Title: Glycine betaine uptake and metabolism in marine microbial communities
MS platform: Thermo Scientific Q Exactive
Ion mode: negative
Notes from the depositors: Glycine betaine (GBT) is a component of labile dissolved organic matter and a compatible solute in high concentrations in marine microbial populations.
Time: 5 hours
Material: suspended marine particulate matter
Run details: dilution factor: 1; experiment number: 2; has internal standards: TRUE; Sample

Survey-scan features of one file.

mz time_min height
60.8695 11.88 6.9e5
389.1260 11.88 2.4e5
228.0069 11.88 2.3e5
87.0188 11.88 1.7e5
237.1243 11.88 1.6e5
96.0080 11.88 1.0e5
341.1093 11.89 2.6e5
95.9790 11.89 1.8e5
416.1454 11.91 5.0e5
60.9736 11.91 2.0e5
375.1189 11.91 1.3e5
61.0172 11.92 6.5e5
116.9334 11.92 1.0e5
128.0343 11.94 5.1e5
186.0253 11.94 3.2e5
61.0042 11.94 2.8e5
500.2030 11.94 2.3e5
102.0549 11.96 5.2e5
317.0551 11.96 4.8e5
161.0449 11.97 3.2e5
226.0182 11.99 1.6e5
121.0397 11.99 1.4e5
149.0460 11.99 1.3e5
60.8695 12.00 6.8e5
168.0271 12.02 3.0e5
138.0663 12.03 2.1e5
189.0777 12.03 1.5e5
173.0826 12.03 1.4e5
61.0093 12.05 1.8e5
171.1384 12.05 1.4e5
129.0911 12.05 1.2e5
60.8694 12.08 5.3e5
60.9474 12.08 4.9e5
210.0592 12.11 1.7e5
84.0079 12.13 2.3e5
149.0460 12.13 1.8e5
97.0396 12.13 1.8e5
88.0028 12.13 1.7e5
132.0292 12.14 2.6e5
146.0716 12.14 1.9e5
61.0044 12.17 2.6e5
222.9146 12.19 1.5e5
61.9983 12.21 2.3e5
143.1068 12.21 2.3e5
115.0390 12.22 1.3e5
114.9352 12.25 2.1e5
105.9348 12.25 1.3e5
73.0283 12.30 3.3e5
77.0534 12.30 3.2e5
80.9156 12.30 1.4e5
147.0290 12.32 4.2e5
175.0619 12.33 2.8e5
160.0510 12.33 1.2e5
148.0507 12.35 7.3e5
163.0618 12.35 6.8e5
65.0133 12.35 6.7e5
68.0130 12.35 6.7e5
82.0286 12.35 6.4e5
157.0512 12.35 6.2e5
136.0506 12.35 6.1e5
134.0350 12.35 6.0e5
105.0447 12.35 6.0e5
159.0668 12.35 5.8e5
118.0400 12.35 5.8e5
130.0401 12.35 5.7e5
121.0509 12.35 5.5e5
171.0669 12.35 5.5e5
82.0399 12.35 5.3e5
122.0349 12.35 5.2e5
133.0511 12.35 4.9e5
150.0664 12.35 4.6e5
110.0349 12.35 4.2e5
186.0780 12.35 4.2e5
147.0667 12.35 3.9e5
123.0554 12.35 3.8e5
111.0553 12.35 3.8e5
95.0240 12.35 3.7e5
81.0446 12.35 3.7e5
108.0192 12.35 3.5e5
138.0663 12.35 3.5e5
124.0506 12.35 3.3e5
177.0776 12.35 3.3e5
162.0666 12.35 3.2e5
198.0780 12.35 3.2e5
149.0460 12.35 2.9e5
90.0086 12.35 2.9e5
187.0620 12.35 2.8e5
190.0730 12.35 2.5e5
189.0776 12.35 2.4e5
173.0824 12.35 2.4e5
202.0731 12.35 2.4e5
114.0186 12.35 2.3e5
97.0396 12.35 2.3e5
93.0082 12.35 2.2e5
144.0558 12.35 2.2e5
122.0468 12.35 2.1e5
138.0188 12.35 2.0e5
216.0888 12.35 1.9e5
146.0715 12.35 1.9e5
96.0556 12.35 1.7e5
72.0079 12.35 1.7e5
225.0892 12.35 1.7e5
101.0233 12.35 1.6e5
188.9538 12.35 1.5e5
96.0080 12.35 1.4e5
137.0348 12.35 1.2e5
134.9810 12.37 1.2e5
145.0133 12.38 1.9e5
132.9834 12.43 3.5e5
101.0345 12.43 1.0e5
161.0457 12.43 8.9e4
188.9539 12.46 1.6e5
214.9334 12.46 1.3e5
181.0137 12.48 2.4e5
180.9575 12.50 4.4e5
222.9147 12.50 1.8e5
162.9593 12.50 9.7e4
272.9244 12.51 1.4e5
61.0358 12.53 3.8e5
100.9845 12.55 3.2e5
339.9044 12.55 1.8e5
206.9521 12.55 1.8e5
60.8695 12.58 7.0e5
96.9590 12.58 1.5e5
162.0666 12.59 1.5e5
237.1245 12.59 9.5e4
61.9983 12.61 2.1e5
115.0390 12.61 1.8e5
101.0234 12.61 1.8e5
177.0776 12.61 1.2e5
190.9745 12.61 1.2e5
96.0080 12.61 9.6e4
246.9300 12.63 2.1e5
121.0396 12.63 1.5e5
87.0076 12.64 2.7e5
205.1595 12.64 1.6e5
228.0091 12.66 1.9e5
114.0186 12.66 1.4e5
72.0079 12.67 1.7e5
116.9333 12.67 1.1e5
121.0285 12.69 7.5e5
129.0912 12.70 1.4e5
352.1463 12.72 4.6e5
60.8695 12.73 7.3e5
375.1316 12.73 2.6e5
375.1190 12.73 2.2e5
416.1453 12.73 2.0e5
61.0273 12.75 3.5e5
123.9010 12.75 1.8e5
88.0028 12.77 1.3e5
60.8695 12.80 6.9e5
61.0092 12.80 1.6e5
171.1384 12.80 1.6e5
115.0026 12.80 1.5e5
103.0025 12.81 3.6e5
415.1120 12.81 1.4e5
228.0061 12.83 2.2e5
75.9934 12.88 2.5e5
133.9841 12.89 1.2e5
60.8696 12.91 6.8e5
61.0270 12.91 3.2e5
148.0508 12.92 5.1e5
134.0351 12.92 4.5e5
111.0553 12.92 2.9e5
177.0775 12.92 2.6e5
189.0778 12.92 2.0e5
92.0243 12.94 6.5e5
68.0130 12.94 6.3e5
136.0506 12.94 5.6e5
82.0286 12.94 5.6e5
82.0399 12.94 5.2e5
120.0556 12.94 4.8e5
131.0354 12.94 4.7e5
105.0447 12.94 4.5e5
163.0617 12.94 4.1e5
122.0349 12.94 3.8e5
95.0240 12.94 3.6e5
123.0554 12.94 3.1e5
124.0506 12.94 3.0e5
147.0668 12.94 2.2e5
138.0663 12.94 2.2e5
72.0079 12.94 1.7e5
121.0397 12.94 1.6e5
61.0040 12.96 2.7e5
61.0360 12.97 3.2e5
76.9688 12.97 1.5e5
222.9147 12.99 1.7e5
190.9745 12.99 1.2e5
214.0804 13.03 1.6e5
156.9423 13.05 2.4e5
61.0366 13.05 1.9e5
206.9521 13.05 1.7e5
60.9737 13.06 1.5e5
105.9349 13.08 1.7e5
210.0592 13.08 1.6e5
214.9334 13.10 1.6e5
76.9902 13.11 3.1e5
92.0243 13.13 7.6e5
148.0507 13.13 6.6e5
163.0618 13.13 6.6e5
120.0557 13.13 6.6e5
159.0668 13.13 5.8e5
150.0665 13.13 4.7e5
162.0666 13.13 3.3e5
147.0667 13.13 3.2e5
202.0732 13.13 2.8e5
172.9762 13.13 2.6e5
125.0346 13.13 2.3e5
90.0086 13.13 2.2e5
173.0826 13.13 2.2e5
111.0553 13.13 2.1e5
61.0164 13.17 6.0e5
228.0041 13.17 2.1e5
246.9301 13.17 2.0e5
112.9982 13.17 1.5e5
338.8961 13.17 1.4e5
171.0669 13.19 6.3e5
118.0400 13.19 4.4e5
140.9647 13.19 3.5e5
238.9487 13.19 2.6e5
188.9539 13.19 1.7e5
265.9102 13.19 1.5e5
272.9246 13.21 1.6e5
61.0038 13.22 3.4e5
236.9149 13.22 1.5e5
148.9611 13.24 3.5e5
280.9058 13.24 2.0e5
171.1384 13.24 1.4e5
61.0167 13.27 5.8e5
60.8696 13.28 6.8e5
89.0232 13.28 9.7e4
90.0085 13.30 2.7e5
87.0188 13.32 1.8e5
190.9744 13.33 1.4e5
101.0345 13.33 9.3e4
272.9244 13.35 1.2e5
171.9906 13.36 4.7e5
253.9028 13.36 1.6e5
133.9842 13.36 1.5e5
76.9869 13.36 1.1e5
205.1595 13.39 2.1e5
60.9742 13.39 1.6e5
162.9593 13.39 1.1e5
122.0349 13.41 7.6e5
157.0512 13.41 7.5e5
118.0400 13.41 7.4e5
159.0668 13.41 7.1e5
133.0510 13.41 6.5e5
147.0667 13.41 4.4e5
144.0558 13.41 4.0e5
93.0083 13.41 3.9e5
187.0619 13.41 3.8e5
121.0397 13.41 3.4e5
146.0715 13.41 3.2e5
60.9569 13.41 3.0e5
89.0133 13.41 2.4e5
133.0397 13.41 2.4e5
152.0457 13.41 2.4e5
96.0556 13.41 2.4e5
165.0775 13.41 2.3e5
134.0715 13.41 1.8e5
61.0368 13.41 1.6e5
117.0191 13.41 1.5e5
82.0399 13.42 7.2e5
81.0446 13.42 6.3e5
98.0236 13.42 4.9e5
108.0192 13.42 3.7e5
138.0663 13.42 3.6e5
149.0461 13.42 3.5e5
99.0189 13.42 3.4e5
61.0050 13.42 2.3e5
173.0462 13.42 2.2e5
60.9794 13.46 2.5e5
210.0783 13.46 2.3e5
112.0392 13.46 9.8e4
230.1047 13.47 1.2e5
248.9224 13.50 9.1e4
124.0506 13.52 4.5e5
108.0386 13.52 1.6e5
100.0393 13.52 1.4e5
134.9810 13.52 9.6e4
266.4109 13.52 7.7e4
150.0664 13.53 7.0e5
107.0434 13.53 6.1e5
95.0240 13.53 5.7e5
107.0240 13.53 5.5e5
110.0349 13.53 4.8e5
111.0553 13.53 4.4e5
161.0461 13.53 3.4e5
125.0346 13.53 2.9e5
116.0244 13.53 2.8e5
97.0396 13.53 2.7e5
94.0035 13.53 2.5e5
164.0458 13.53 2.4e5
188.0572 13.53 2.1e5
84.0192 13.53 2.1e5
160.0621 13.53 2.0e5
137.0348 13.53 2.0e5
166.0615 13.53 1.8e5
115.0139 13.53 1.8e5
158.0465 13.53 1.7e5
164.0822 13.53 1.5e5
135.0303 13.53 1.5e5
96.0080 13.53 1.4e5
61.0175 13.55 5.1e5
186.0780 13.57 6.6e5
175.0619 13.57 6.6e5
123.0554 13.57 5.4e5
162.0666 13.57 5.1e5
189.0777 13.57 4.8e5
172.0623 13.57 4.3e5
177.0776 13.57 4.0e5
65.9972 13.57 3.6e5
173.0825 13.57 3.3e5
190.0730 13.57 3.3e5
216.0888 13.57 3.2e5
184.0624 13.57 3.0e5
111.0189 13.57 2.7e5
135.0555 13.57 2.5e5
114.0186 13.57 2.3e5
110.0431 13.57 2.2e5
185.0827 13.57 2.2e5
225.0892 13.57 1.7e5
203.0935 13.57 1.7e5
127.0502 13.57 1.6e5
138.0299 13.57 1.6e5
119.0605 13.57 1.6e5
113.0346 13.57 1.6e5
76.9868 13.57 1.5e5
146.0544 13.57 1.5e5
239.1057 13.57 1.4e5
213.0735 13.57 1.4e5
100.0030 13.57 1.0e5
119.0240 13.58 2.2e5
61.0269 13.61 3.1e5
198.0782 13.64 3.3e5
129.0912 13.64 1.0e5
135.9442 13.69 1.6e5
367.0363 13.71 2.7e5
60.8696 13.72 7.2e5
176.9321 13.72 2.1e5
114.9352 13.74 1.7e5
61.0368 13.74 1.7e5
60.9567 13.77 3.6e5
142.9723 13.77 3.3e5
87.0189 13.77 1.4e5
103.9978 13.79 4.0e5
60.8695 13.80 7.5e5
61.0359 13.80 3.4e5
118.0400 13.82 6.5e5
120.0557 13.82 6.0e5
105.0447 13.82 5.9e5
130.0401 13.82 5.1e5
61.0271 13.82 4.2e5
157.0512 13.82 3.7e5
131.0354 13.83 6.4e5
123.0554 13.83 4.8e5
121.0510 13.83 3.6e5
232.8744 13.86 5.2e5
174.9368 13.86 4.9e5
218.8936 13.86 3.3e5
115.0391 13.86 2.0e5
226.0542 13.88 3.9e5
228.0030 13.89 4.0e5
314.8770 13.91 5.6e5
198.9186 13.91 3.7e5
99.0188 13.91 2.9e5
95.9511 13.92 3.4e5
148.0508 13.94 6.9e5
81.0446 13.94 5.4e5
150.0665 13.94 5.1e5
123.0554 13.94 4.9e5
86.0236 13.94 4.6e5
74.0235 13.94 3.8e5
218.9051 13.94 3.4e5
81.9520 13.94 3.4e5
124.0506 13.94 3.3e5
96.9772 13.97 6.9e5
315.8652 13.97 6.1e5
100.9590 13.97 3.4e5
96.8887 13.97 3.0e5
60.9788 13.97 2.9e5
88.0029 13.97 2.7e5
194.2289 13.97 1.9e5
249.9703 13.99 2.0e5
103.9978 14.02 4.3e5
137.9398 14.02 3.5e5
213.0733 14.02 2.2e5
217.8972 14.02 1.8e5
159.0668 14.07 3.2e5
110.0349 14.07 2.7e5
99.0188 14.07 2.4e5
138.0188 14.08 1.9e5
61.0368 14.10 2.1e5
173.0826 14.11 1.4e5
91.0210 14.13 2.8e5
138.9368 14.13 2.2e5
87.0188 14.13 1.6e5
105.0447 14.15 3.9e5
198.0782 14.15 2.3e5
